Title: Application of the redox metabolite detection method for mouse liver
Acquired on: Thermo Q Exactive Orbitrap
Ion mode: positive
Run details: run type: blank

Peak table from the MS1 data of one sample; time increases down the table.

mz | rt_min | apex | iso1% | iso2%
299.258 | 5.30 | 2.1e4 | - | -
72.081 | 5.30 | 1.9e4 | - | -
184.133 | 5.32 | 2.4e4 | - | -
207.123 | 5.35 | 2.4e4 | - | -
199.133 | 5.35 | 2.2e4 | - | -
251.089 | 5.35 | 2.1e4 | - | -
211.133 | 5.35 | 2.1e4 | - | -
262.246 | 5.35 | 1.9e4 | - | -
206.089 | 5.37 | 2.2e4 | - | -
157.170 | 5.37 | 1.9e4 | - | -
196.118 | 5.40 | 2.6e4 | - | -
546.464 | 5.40 | 2.4e4 | - | -
476.322 | 5.42 | 3.0e4 | - | -
483.408 | 5.42 | 2.8e4 | - | -
425.287 | 5.42 | 2.5e4 | - | -
658.509 | 5.42 | 2.3e4 | - | -
179.092 | 5.45 | 2.9e4 | - | -
167.045 | 5.45 | 2.2e4 | - | -
293.196 | 5.47 | 3.0e4 | - | -
900.799 | 5.47 | 2.4e4 | - | -
213.149 | 5.47 | 2.3e4 | - | -
445.120 | 5.47 | 2.3e4 | - | -
208.154 | 5.47 | 1.9e4 | - | -
227.175 | 5.47 | 1.9e4 | - | -
165.091 | 5.50 | 2.5e4 | - | -
476.199 | 5.50 | 2.5e4 | - | -
306.264 | 5.50 | 2.2e4 | - | -
315.253 | 5.50 | 2.0e4 | - | -
182.009 | 5.50 | 1.8e4 | - | -
209.103 | 5.52 | 2.1e4 | - | -
490.401 | 5.55 | 3.0e4 | - | -
178.131 | 5.55 | 2.8e4 | - | -
191.180 | 5.55 | 2.6e4 | - | -
496.420 | 5.55 | 2.5e4 | - | -
462.362 | 5.57 | 2.8e4 | - | -
151.075 | 5.57 | 2.5e4 | - | -
242.284 | 5.60 | 2.6e4 | - | -
439.382 | 5.60 | 2.3e4 | - | -
225.149 | 5.60 | 1.9e4 | - | -
140.107 | 5.62 | 3.1e4 | - | -
489.361 | 5.62 | 3.0e4 | - | -
473.265 | 5.62 | 2.8e4 | - | -
89.071 | 5.62 | 2.2e4 | - | -
874.783 | 5.62 | 2.2e4 | - | -
112.039 | 5.62 | 2.1e4 | - | -
272.258 | 5.62 | 2.0e4 | - | -
157.170 | 5.62 | 1.9e4 | - | -
420.264 | 5.65 | 3.1e4 | - | -
305.171 | 5.65 | 2.8e4 | - | -
316.188 | 5.65 | 2.6e4 | - | -
317.149 | 5.65 | 2.4e4 | - | -
709.492 | 5.65 | 1.9e4 | - | -
270.279 | 5.67 | 3.1e4 | - | -
207.018 | 5.67 | 2.9e4 | - | -
196.126 | 5.67 | 2.6e4 | - | -
152.071 | 5.67 | 2.5e4 | - | -
223.064 | 5.67 | 2.5e4 | - | -
142.939 | 5.67 | 2.3e4 | - | -
460.269 | 5.67 | 2.2e4 | - | -
445.335 | 5.67 | 2.2e4 | - | -
441.297 | 5.70 | 2.5e4 | - | -
121.101 | 5.70 | 2.5e4 | - | -
181.159 | 5.70 | 1.9e4 | - | -
326.378 | 5.72 | 3.1e4 | - | -
183.138 | 5.72 | 2.6e4 | - | -
165.091 | 5.72 | 2.3e4 | - | -
209.190 | 5.72 | 2.0e4 | - | -
162.929 | 5.72 | 2.0e4 | - | -
137.096 | 5.75 | 2.5e4 | - | -
416.215 | 5.75 | 2.2e4 | - | -
216.196 | 5.75 | 2.0e4 | - | -
296.207 | 5.75 | 1.9e4 | - | -
305.251 | 5.77 | 2.6e4 | - | -
382.877 | 5.77 | 2.2e4 | - | -
151.075 | 5.80 | 2.7e4 | - | -
377.326 | 5.82 | 2.4e4 | - | -
163.112 | 5.82 | 2.3e4 | - | -
168.946 | 5.82 | 2.3e4 | - | -
127.087 | 5.85 | 1.9e4 | - | -
520.436 | 5.87 | 2.8e4 | - | -
218.936 | 5.87 | 2.5e4 | - | -
352.306 | 5.87 | 2.2e4 | - | -
305.303 | 5.90 | 2.9e4 | - | -
234.134 | 5.90 | 2.8e4 | - | -
186.113 | 5.90 | 2.6e4 | - | -
539.164 | 5.92 | 3.1e4 | - | -
81.045 | 5.92 | 2.7e4 | - | -
364.136 | 5.92 | 2.6e4 | - | -
529.421 | 5.92 | 2.4e4 | - | -
154.123 | 6.00 | 2.5e4 | - | -
341.397 | 6.00 | 2.2e4 | - | -
488.301 | 6.02 | 2.9e4 | - | -
158.081 | 6.02 | 2.5e4 | - | -
752.514 | 6.05 | 3.0e4 | - | -
557.246 | 6.05 | 2.6e4 | - | -
191.111 | 6.05 | 2.6e4 | - | -
200.128 | 6.05 | 2.6e4 | - | -
493.408 | 6.05 | 2.5e4 | - | -
83.086 | 6.05 | 2.2e4 | - | -
179.092 | 6.10 | 2.0e4 | - | -
227.164 | 6.13 | 2.5e4 | - | -
292.284 | 6.13 | 2.4e4 | - | -
209.103 | 6.13 | 2.1e4 | - | -
267.172 | 6.15 | 2.6e4 | - | -
294.264 | 6.15 | 2.5e4 | - | -
293.196 | 6.15 | 2.2e4 | - | -
133.086 | 6.18 | 2.1e4 | - | -
184.133 | 6.18 | 2.0e4 | - | -
157.170 | 6.23 | 2.9e4 | - | -
277.237 | 6.23 | 2.7e4 | - | -
473.265 | 6.23 | 2.5e4 | - | -
264.253 | 6.23 | 2.4e4 | - | -
196.126 | 6.23 | 2.3e4 | - | -
284.295 | 6.23 | 2.2e4 | - | -
234.149 | 6.23 | 2.2e4 | - | -
272.258 | 6.23 | 2.1e4 | - | -
167.143 | 6.23 | 2.0e4 | - | -
189.123 | 6.23 | 1.7e4 | - | -
213.149 | 6.25 | 2.4e4 | - | -
315.253 | 6.25 | 2.1e4 | - | -
317.149 | 6.28 | 2.4e4 | - | -
137.096 | 6.28 | 2.2e4 | - | -
376.305 | 6.28 | 1.7e4 | - | -
346.310 | 6.30 | 2.8e4 | - | -
342.170 | 6.30 | 2.5e4 | - | -
151.075 | 6.30 | 2.4e4 | - | -
212.090 | 6.30 | 2.4e4 | - | -
329.159 | 6.30 | 2.2e4 | - | -
476.199 | 6.30 | 2.2e4 | - | -
158.081 | 6.30 | 2.0e4 | - | -
167.045 | 6.30 | 1.9e4 | - | -
494.353 | 6.33 | 2.8e4 | - | -
233.211 | 6.33 | 2.6e4 | - | -
355.116 | 6.33 | 2.5e4 | - | -
208.154 | 6.33 | 2.2e4 | - | -
414.270 | 6.33 | 1.9e4 | - | -
337.144 | 6.35 | 2.7e4 | - | -
752.513 | 6.35 | 2.4e4 | - | -
625.236 | 6.38 | 2.2e4 | - | -
83.086 | 6.38 | 1.9e4 | - | -
222.112 | 6.40 | 2.4e4 | - | -
305.251 | 6.40 | 2.2e4 | - | -
441.297 | 6.40 | 2.1e4 | - | -
665.465 | 6.43 | 2.5e4 | - | -
184.133 | 6.43 | 2.4e4 | - | -
346.031 | 6.43 | 2.3e4 | - | -
279.180 | 6.45 | 2.8e4 | - | -
136.062 | 6.45 | 2.8e4 | - | -
520.436 | 6.45 | 2.5e4 | - | -
211.097 | 6.45 | 2.3e4 | - | -
229.086 | 6.45 | 2.1e4 | - | -
196.118 | 6.45 | 1.9e4 | - | -
656.581 | 6.48 | 2.7e4 | - | -
354.124 | 6.48 | 2.5e4 | - | -
254.994 | 6.48 | 2.3e4 | - | -
255.232 | 6.48 | 1.7e4 | - | -
186.113 | 6.50 | 3.0e4 | - | -
215.164 | 6.50 | 2.8e4 | - | -
207.018 | 6.50 | 2.5e4 | - | -
364.342 | 6.50 | 2.2e4 | - | -
166.086 | 6.53 | 2.4e4 | - | -
687.201 | 6.53 | 2.4e4 | - | -
326.378 | 6.53 | 2.4e4 | - | -
355.117 | 6.53 | 2.2e4 | - | -
229.143 | 6.53 | 2.2e4 | - | -
111.055 | 6.53 | 1.7e4 | - | -
262.166 | 6.55 | 2.3e4 | - | -
223.169 | 6.58 | 2.8e4 | - | -
346.310 | 6.58 | 2.7e4 | - | -
305.303 | 6.58 | 2.5e4 | - | -
663.453 | 6.58 | 2.3e4 | - | -
445.120 | 6.58 | 2.3e4 | - | -
410.186 | 6.58 | 2.2e4 | - | -
416.215 | 6.58 | 2.2e4 | - | -
140.071 | 6.58 | 2.1e4 | - | -
136.062 | 6.60 | 2.7e4 | - | -
164.144 | 6.60 | 2.5e4 | - | -
91.054 | 6.60 | 2.4e4 | - | -
106.086 | 6.60 | 2.3e4 | - | -
165.091 | 6.60 | 2.3e4 | - | -
628.550 | 6.60 | 2.3e4 | - | -
165.113 | 6.60 | 2.2e4 | - | -
539.164 | 6.63 | 3.1e4 | - | -
334.338 | 6.63 | 2.7e4 | - | -
288.253 | 6.63 | 2.6e4 | - | -
227.128 | 6.65 | 2.6e4 | - | -
425.364 | 6.65 | 2.5e4 | - | -
267.172 | 6.65 | 2.2e4 | - | -
199.133 | 6.65 | 2.0e4 | - | -
204.123 | 6.68 | 2.0e4 | - | -
529.421 | 6.70 | 2.7e4 | - | -
213.149 | 6.70 | 2.7e4 | - | -
175.112 | 6.70 | 2.7e4 | - | -
278.903 | 6.70 | 2.5e4 | - | -
524.265 | 6.70 | 2.1e4 | - | -
144.066 | 6.70 | 2.1e4 | - | -
211.133 | 6.70 | 2.0e4 | - | -
238.165 | 6.73 | 3.0e4 | - | -
535.265 | 6.73 | 2.7e4 | - | -
344.892 | 6.73 | 2.4e4 | - | -
